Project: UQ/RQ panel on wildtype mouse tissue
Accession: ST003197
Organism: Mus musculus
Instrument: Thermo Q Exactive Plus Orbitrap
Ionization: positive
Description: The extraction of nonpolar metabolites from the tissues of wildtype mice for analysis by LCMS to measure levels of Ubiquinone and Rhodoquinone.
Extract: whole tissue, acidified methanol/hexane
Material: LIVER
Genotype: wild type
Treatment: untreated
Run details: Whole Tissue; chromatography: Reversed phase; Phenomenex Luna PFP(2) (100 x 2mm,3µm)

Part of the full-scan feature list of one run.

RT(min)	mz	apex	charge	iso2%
9.42	753.516	1.3e4	-	-
9.43	764.520	2.1e4	-	-
9.43	787.591	2.3e4	1	-
9.43	843.713	1.8e4	1	-
9.43	732.548	1.7e4	-	-
9.43	661.502	1.4e4	-	-
9.43	660.505	1.3e4	-	-
9.44	713.447	1.5e4	-	-
9.44	800.582	1.4e4	-	-
9.44	886.709	3.3e4	-	-
9.44	837.600	2.0e4	-	-
9.44	879.650	3.4e4	-	-
9.44	839.670	2.9e4	-	-
9.44	926.710	2.2e4	-	-
9.44	629.482	2.2e4	-	-
9.44	759.560	2.0e4	-	-
9.44	827.602	1.9e4	-	-
9.44	950.688	1.9e4	-	-
9.44	789.602	1.7e4	-	-
9.44	853.627	1.6e4	-	-
9.44	963.710	1.4e4	-	-
9.44	731.553	1.4e4	-	-
9.44	675.512	1.4e4	-	-
9.44	965.710	1.3e4	-	-
9.45	811.572	2.4e4	-	-
9.45	845.620	1.3e4	-	-
9.45	863.647	2.4e4	-	-
9.45	953.712	1.8e4	-	-
9.46	648.476	1.6e4	-	-
9.46	672.524	1.6e4	-	-
9.46	752.520	1.5e4	-	-
9.46	671.472	2.1e4	-	-
9.46	610.602	1.9e4	-	-
9.46	673.493	1.9e4	-	-
9.46	732.557	1.9e4	-	-
9.46	713.433	1.7e4	-	-
9.46	952.721	1.6e4	-	-
9.46	769.592	1.6e4	-	-
9.46	902.734	1.6e4	-	-
9.46	942.733	1.5e4	-	-
9.46	776.575	1.5e4	-	-
9.46	730.559	1.3e4	-	-
9.46	799.572	2.9e4	-	-
9.47	797.556	1.7e4	-	-
9.47	619.433	2.4e4	-	-
9.47	673.485	2.0e4	-	-
9.47	928.708	2.0e4	-	-
9.47	942.716	1.9e4	-	-
9.47	605.418	1.9e4	-	-
9.47	847.630	1.8e4	1	-
9.47	944.726	1.6e4	-	-
9.47	948.717	1.6e4	-	-
9.47	788.598	1.5e4	-	-
9.47	651.454	1.4e4	-	-
9.47	776.580	1.4e4	-	-
9.47	970.730	1.3e4	-	-
9.47	737.545	2.2e4	-	-
9.47	767.529	1.5e4	-	-
9.47	765.526	1.5e4	-	-
9.48	649.450	2.6e4	-	-
9.48	888.743	1.6e4	-	-
9.48	675.504	1.5e4	-	-
9.48	928.726	1.4e4	-	-
9.48	631.476	1.9e4	-	-
9.48	677.478	1.8e4	-	-
9.48	757.572	1.8e4	1	-
9.48	619.442	1.7e4	-	-
9.48	751.524	1.5e4	-	-
9.48	877.737	1.5e4	-	-
9.48	955.721	1.4e4	-	-
9.48	800.588	1.4e4	-	-
9.48	942.729	1.6e4	-	-
9.48	949.685	2.5e4	-	-
9.48	947.693	1.8e4	-	-
9.48	632.638	1.6e4	-	-
9.48	821.610	1.5e4	-	-
9.49	880.662	2.0e4	-	-
9.49	859.671	1.6e4	-	-
9.49	941.723	2.8e4	-	-
9.49	671.471	2.0e4	-	-
9.49	928.710	1.6e4	-	-
9.49	771.603	1.6e4	-	-
9.49	687.449	1.4e4	-	-
9.49	641.356	1.8e4	-	-
9.49	827.606	1.6e4	-	-
9.49	930.682	1.3e4	-	-
9.49	633.444	1.3e4	-	-
9.50	621.438	2.3e4	-	-
9.50	688.525	1.8e4	-	-
9.50	751.534	1.5e4	-	-
9.50	901.696	1.4e4	-	-
9.50	877.735	1.4e4	-	-
9.51	797.568	2.3e4	-	-
9.51	945.709	2.1e4	-	-
9.51	799.569	2.0e4	-	-
9.51	648.473	1.7e4	-	-
9.51	693.473	1.6e4	-	-
9.51	659.529	1.6e4	-	-
9.51	814.651	1.5e4	-	-
9.51	788.611	1.4e4	-	-
9.51	941.713	2.7e4	-	-
9.51	669.415	2.1e4	-	-
9.51	641.368	1.6e4	-	-
9.51	810.569	1.4e4	-	-
9.52	783.601	1.5e4	-	-
9.52	677.484	1.9e4	-	-
9.52	671.466	2.2e4	-	-
9.52	809.583	1.9e4	-	-
9.52	942.728	1.6e4	-	-
9.52	693.474	1.5e4	-	-
9.52	880.659	2.0e4	-	-
9.53	633.451	1.3e4	-	-
9.53	927.700	3.4e4	-	-
9.53	853.628	1.7e4	-	-
9.53	767.534	1.4e4	-	-
9.53	951.697	3.0e4	-	-
9.53	949.688	3.0e4	-	-
9.53	813.602	2.9e4	-	-
9.53	785.569	2.8e4	-	-
9.53	837.605	2.6e4	-	-
9.53	945.731	2.3e4	-	-
9.53	827.605	2.3e4	-	-
9.53	840.680	2.2e4	-	-
9.53	673.487	2.2e4	-	-
9.53	645.450	2.1e4	-	-
9.53	619.438	2.0e4	-	-
9.53	825.578	1.8e4	-	-
9.53	758.578	1.6e4	-	-
9.53	769.594	1.6e4	1	-
9.53	731.546	1.4e4	-	-
9.53	830.641	1.4e4	-	-
9.53	924.757	3.2e4	-	-
9.53	774.577	1.8e4	-	-
9.53	843.719	1.8e4	-	-
9.54	788.603	1.4e4	-	-
9.54	675.493	1.3e4	-	-
9.54	879.650	3.1e4	-	-
9.54	630.624	2.4e4	-	-
9.54	632.640	2.0e4	1	-
9.54	928.719	1.8e4	-	-
9.54	810.559	1.7e4	-	-
9.54	755.569	1.6e4	1	-
9.54	747.542	1.5e4	-	-
9.54	861.647	1.4e4	-	-
9.54	786.601	1.4e4	-	-
9.54	838.619	1.4e4	-	-
9.54	899.725	2.9e4	-	-
9.54	797.557	1.9e4	-	-
9.54	674.497	1.5e4	-	-
9.55	621.434	3.0e4	-	-
9.55	859.683	1.9e4	-	-
9.55	904.676	1.8e4	-	-
9.55	601.520	1.6e4	-	-
9.55	955.721	1.5e4	-	-
9.55	814.641	1.5e4	-	-
9.55	847.637	1.4e4	-	-
9.55	856.650	1.8e4	-	-
9.55	759.560	1.8e4	-	-
9.55	757.582	1.7e4	-	-
9.55	901.664	1.6e4	-	-
9.55	815.633	1.3e4	-	-
9.56	787.589	2.6e4	-	-
9.56	811.581	2.3e4	-	-
9.56	953.727	2.1e4	-	-
9.56	877.745	1.8e4	-	-
9.56	942.713	1.6e4	-	-
9.56	961.716	1.5e4	-	-
9.56	969.732	1.5e4	-	-
9.56	750.529	1.6e4	-	-
9.56	675.503	1.5e4	-	-
9.56	661.501	1.4e4	-	-
9.56	631.484	1.6e4	-	-
9.56	614.489	1.5e4	-	-
9.56	641.365	1.8e4	-	-
9.56	944.718	1.8e4	-	-
9.56	765.522	1.7e4	-	-
9.56	825.594	1.6e4	-	-
9.56	802.597	1.5e4	-	-
9.57	677.481	1.7e4	-	-
9.57	683.436	1.4e4	-	-
9.57	660.499	1.4e4	-	-
9.57	811.570	2.2e4	-	-
9.57	880.656	1.9e4	-	-
9.57	904.658	1.5e4	-	-
9.57	621.437	2.4e4	-	-
9.57	737.546	1.9e4	-	-
9.57	605.417	1.9e4	-	-
9.57	809.587	1.6e4	-	-
9.57	753.519	1.3e4	-	-
9.57	679.481	2.1e4	-	-
9.57	672.521	1.7e4	-	-
9.58	947.706	2.2e4	-	-
9.58	863.649	3.1e4	-	-
9.58	947.691	2.6e4	-	-
9.58	837.591	2.2e4	-	-
9.58	635.460	2.1e4	-	-
9.58	783.559	2.1e4	-	-
9.58	752.510	2.0e4	-	-
9.58	856.644	1.9e4	-	-
9.58	901.680	1.8e4	-	-
9.58	793.581	1.8e4	-	-
9.58	967.713	1.6e4	-	-
9.59	880.619	1.5e4	-	-
9.60	944.723	1.9e4	-	-
9.60	677.474	1.6e4	-	-
9.60	631.482	1.6e4	-	-
9.60	941.722	3.3e4	-	-
9.60	928.707	2.4e4	-	-
9.60	773.566	2.4e4	-	-
9.60	842.699	2.3e4	-	-
9.60	610.597	2.2e4	-	-
9.60	645.450	2.2e4	1	-
9.60	953.713	2.0e4	-	-
9.60	952.714	1.8e4	-	-
9.60	809.567	1.7e4	-	-
9.60	765.527	1.7e4	-	-
9.60	904.671	1.7e4	-	-
9.60	614.487	1.5e4	-	-
9.60	812.608	1.5e4	-	-
9.60	828.621	1.4e4	-	-
9.60	878.750	1.4e4	-	-
9.60	817.596	1.3e4	-	-
9.60	799.574	2.9e4	-	-
9.60	629.477	2.5e4	-	-
9.60	797.567	1.9e4	1	-
9.60	795.609	1.7e4	-	-
9.60	967.716	1.7e4	-	-
9.60	965.719	1.7e4	-	-
9.60	950.682	1.6e4	-	-
9.60	957.711	1.4e4	-	-
9.60	969.723	1.4e4	-	-
9.61	839.671	3.2e4	-	-
9.61	785.576	2.8e4	-	-
9.61	926.697	2.5e4	-	-
9.61	673.488	2.3e4	-	-
9.61	764.529	2.1e4	-	-
9.61	829.624	1.9e4	-	-
9.61	864.651	1.8e4	-	-
9.61	635.460	1.7e4	-	-
9.61	861.632	1.6e4	-	-
9.61	950.698	1.5e4	-	-
9.61	847.634	1.4e4	1	-
9.61	643.436	1.4e4	-	-
9.61	971.737	1.3e4	-	-
9.61	929.671	3.0e4	-	-
9.61	801.595	2.7e4	-	-
9.61	669.421	2.6e4	-	-
9.61	903.670	2.5e4	-	-
9.61	655.491	2.3e4	-	-
9.61	638.606	1.8e4	-	-
9.61	659.516	1.6e4	-	-
9.61	821.614	1.5e4	-	-
9.61	791.559	1.4e4	-	-
9.61	880.753	1.4e4	-	-
9.61	943.717	3.0e4	-	-
9.61	859.690	1.9e4	-	-
9.61	963.727	1.5e4	1	-
9.61	767.546	1.3e4	-	-
9.61	890.656	2.3e4	-	-
9.61	837.605	2.3e4	-	-
9.61	773.559	1.9e4	-	-
9.61	638.611	1.7e4	-	-
9.61	946.727	1.4e4	-	-
9.61	959.714	1.3e4	-	-
9.62	926.711	2.4e4	-	-
9.62	928.718	1.9e4	-	-
9.62	631.478	1.9e4	-	-
9.62	953.727	1.9e4	-	-
9.62	856.655	1.8e4	-	-
9.62	786.600	1.4e4	-	-
9.62	757.572	1.8e4	-	-
9.62	888.749	1.7e4	-	-
9.62	838.615	1.3e4	-	-
9.62	947.697	2.3e4	-	-
9.62	963.713	1.6e4	-	-
9.62	747.548	1.4e4	-	-
9.63	949.694	2.7e4	-	-
9.63	793.567	1.8e4	-	-
9.63	930.680	1.7e4	-	-
9.63	825.589	1.7e4	-	-
9.63	797.629	1.6e4	-	-
9.63	803.603	1.4e4	-	-
9.63	872.760	2.7e4	-	-
9.63	813.601	2.3e4	-	-
9.63	810.559	1.7e4	-	-
9.63	770.609	1.3e4	-	-
9.64	899.751	2.4e4	-	-
9.64	947.694	1.7e4	-	-
9.64	902.698	1.5e4	-	-
9.65	839.658	2.4e4	-	-
9.65	813.614	2.4e4	-	-
9.65	903.668	2.4e4	-	-
9.65	759.564	2.0e4	-	-
9.65	859.671	1.9e4	-	-
9.65	847.632	1.6e4	-	-
9.65	965.724	1.5e4	-	-
9.65	954.736	1.5e4	-	-
9.65	601.531	1.4e4	-	-
9.65	853.623	1.4e4	-	-
9.65	840.668	2.3e4	-	-
9.65	774.575	1.6e4	-	-
9.65	730.565	1.4e4	-	-
9.65	801.600	2.4e4	-	-
9.65	842.698	2.2e4	-	-
9.65	853.608	2.0e4	-	-
9.65	942.726	1.8e4	-	-
9.65	928.719	1.7e4	-	-
9.65	878.739	1.5e4	-	-
9.65	838.621	1.3e4	-	-
9.66	927.702	3.2e4	-	-
9.66	671.468	2.3e4	-	-
9.66	835.605	1.6e4	-	-
9.66	845.619	1.3e4	-	-
9.66	726.456	2.1e4	-	-
9.66	751.527	1.6e4	-	-
9.67	879.650	3.3e4	-	-
9.67	839.669	2.9e4	-	-
9.67	801.598	2.6e4	-	-
9.67	837.601	2.2e4	-	-
9.67	649.448	2.1e4	-	-
9.67	942.716	1.8e4	-	-
9.67	874.783	1.7e4	-	-
9.67	645.444	1.7e4	-	-
9.67	641.366	1.6e4	-	-
9.67	653.468	1.4e4	-	-
9.67	803.591	1.3e4	-	-
9.67	945.719	2.3e4	1	108
9.67	843.702	1.8e4	-	-
9.67	693.477	1.5e4	1	-
9.67	771.603	1.4e4	-	-
9.67	775.575	2.0e4	-	-
9.67	930.674	1.8e4	-	-
9.67	788.608	1.5e4	-	-
9.67	829.624	1.4e4	-	-
9.67	648.478	1.4e4	-	-
9.67	926.705	2.4e4	-	-
9.67	799.582	2.4e4	-	-
9.67	825.583	1.5e4	-	-
9.68	903.645	2.5e4	1	-
9.68	949.678	2.4e4	-	-
9.68	645.453	2.3e4	-	-
9.68	859.690	2.2e4	-	-
9.68	657.507	2.1e4	-	-
9.68	757.576	2.1e4	-	-
9.68	630.621	2.0e4	-	-
9.68	853.612	2.0e4	-	-
9.68	827.593	1.9e4	-	-
9.68	793.576	1.7e4	-	-
9.68	675.500	1.7e4	-	-
9.68	952.709	1.7e4	-	-
9.68	888.746	1.7e4	-	-
9.68	614.484	1.6e4	-	-
9.68	823.629	1.5e4	-	-
9.68	829.611	1.4e4	-	-
9.68	812.596	1.3e4	-	-
9.68	635.454	1.5e4	-	-
9.68	639.412	1.9e4	-	-
9.68	713.436	1.5e4	-	-
9.68	963.728	1.4e4	-	-
9.69	727.452	2.0e4	-	-
9.69	837.587	1.9e4	-	-
9.69	825.598	1.6e4	-	-
9.69	638.614	1.5e4	-	-
9.69	610.608	2.3e4	-	-
9.69	926.715	2.3e4	-	-
9.69	696.652	2.3e4	-	-
9.69	840.681	2.0e4	-	-
9.69	903.666	1.9e4	-	-
9.69	630.625	1.8e4	-	-
9.69	672.538	1.6e4	-	-
9.69	859.680	1.6e4	-	-
9.69	666.640	1.5e4	-	-
9.69	800.585	1.5e4	-	-
9.69	702.534	1.5e4	-	-
9.69	743.554	1.4e4	-	-
9.69	632.645	1.4e4	-	-
9.69	949.691	2.6e4	-	-
9.69	621.439	2.5e4	-	-
9.69	819.598	2.1e4	-	-
9.69	880.657	2.0e4	-	-
9.69	827.609	1.7e4	-	-
9.69	759.567	1.4e4	-	-
9.70	679.481	2.2e4	-	-
9.70	688.529	1.8e4	-	-
9.70	660.496	1.5e4	-	-
9.70	783.602	1.5e4	-	-
9.70	704.523	1.4e4	-	-
9.70	608.388	1.8e4	-	-
9.70	649.438	1.8e4	-	-
9.70	732.546	1.5e4	-	-
9.70	613.346	1.4e4	-	-
9.70	652.452	3.3e4	-	-
9.70	650.437	2.5e4	-	-
9.70	723.519	1.7e4	-	-
9.70	854.574	1.5e4	-	-
9.70	868.447	1.5e4	-	-
9.70	748.546	1.5e4	-	-
9.71	736.492	3.1e4	-	-
9.71	811.631	2.4e4	-	-
9.71	888.782	2.1e4	-	-
